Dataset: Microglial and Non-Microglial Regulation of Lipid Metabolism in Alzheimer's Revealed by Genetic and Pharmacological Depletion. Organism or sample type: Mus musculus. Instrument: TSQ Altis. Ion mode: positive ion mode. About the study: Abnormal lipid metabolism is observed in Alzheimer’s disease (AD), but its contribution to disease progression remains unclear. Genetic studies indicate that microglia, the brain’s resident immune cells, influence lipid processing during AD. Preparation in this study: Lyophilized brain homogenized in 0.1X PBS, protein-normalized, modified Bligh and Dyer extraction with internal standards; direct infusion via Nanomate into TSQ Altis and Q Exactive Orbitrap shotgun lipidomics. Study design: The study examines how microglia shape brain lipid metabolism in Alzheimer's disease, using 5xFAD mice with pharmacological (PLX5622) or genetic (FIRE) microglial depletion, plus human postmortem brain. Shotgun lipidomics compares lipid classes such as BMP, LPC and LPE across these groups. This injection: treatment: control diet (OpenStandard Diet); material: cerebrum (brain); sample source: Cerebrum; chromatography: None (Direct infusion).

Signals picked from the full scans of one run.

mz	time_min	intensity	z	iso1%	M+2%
891.4	5.30	3.0e5	-	-	-
861.8	5.30	2.8e5	-	-	-
671.8	5.30	2.4e5	-	-	-
888.3	5.30	2.3e5	-	-	-
607.6	5.30	1.7e5	-	-	-
616.7	5.32	2.9e5	-	-	-
981.8	5.32	2.6e5	-	-	-
662.7	5.32	2.5e5	-	-	-
926.6	5.32	2.1e5	-	-	-
882.3	5.32	1.8e5	-	-	-
619.4	5.33	3.3e5	-	-	-
620.5	5.33	3.2e5	-	-	-
705.5	5.33	2.9e5	-	-	-
609.3	5.33	2.3e5	-	-	-
721.8	5.33	2.2e5	-	-	-
627.8	5.33	2.1e5	-	-	-
957.5	5.33	2.1e5	-	-	-
962.8	5.33	1.8e5	-	-	-
857.5	5.34	2.9e5	-	-	-
940.9	5.34	2.6e5	-	-	-
958.6	5.34	2.5e5	-	-	-
884.1	5.34	2.3e5	-	-	-
649.7	5.34	2.0e5	-	-	-
668.0	5.34	1.9e5	-	-	-
718.1	5.36	2.6e5	-	-	-
657.8	5.36	1.8e5	-	-	-
944.3	5.36	1.7e5	-	-	-
675.8	5.37	4.2e5	-	-	-
627.1	5.37	2.3e5	-	-	-
967.8	5.37	1.7e5	-	-	-
880.7	5.38	6.0e5	-	-	-
851.4	5.38	2.8e5	-	-	-
912.3	5.38	2.5e5	-	-	-
938.4	5.38	2.0e5	-	-	-
654.8	5.38	1.8e5	-	-	-
986.9	5.40	4.0e5	-	-	-
827.9	5.40	3.7e5	-	-	-
893.4	5.40	2.4e5	-	-	-
985.4	5.40	2.3e5	-	-	-
931.9	5.40	2.1e5	-	-	-
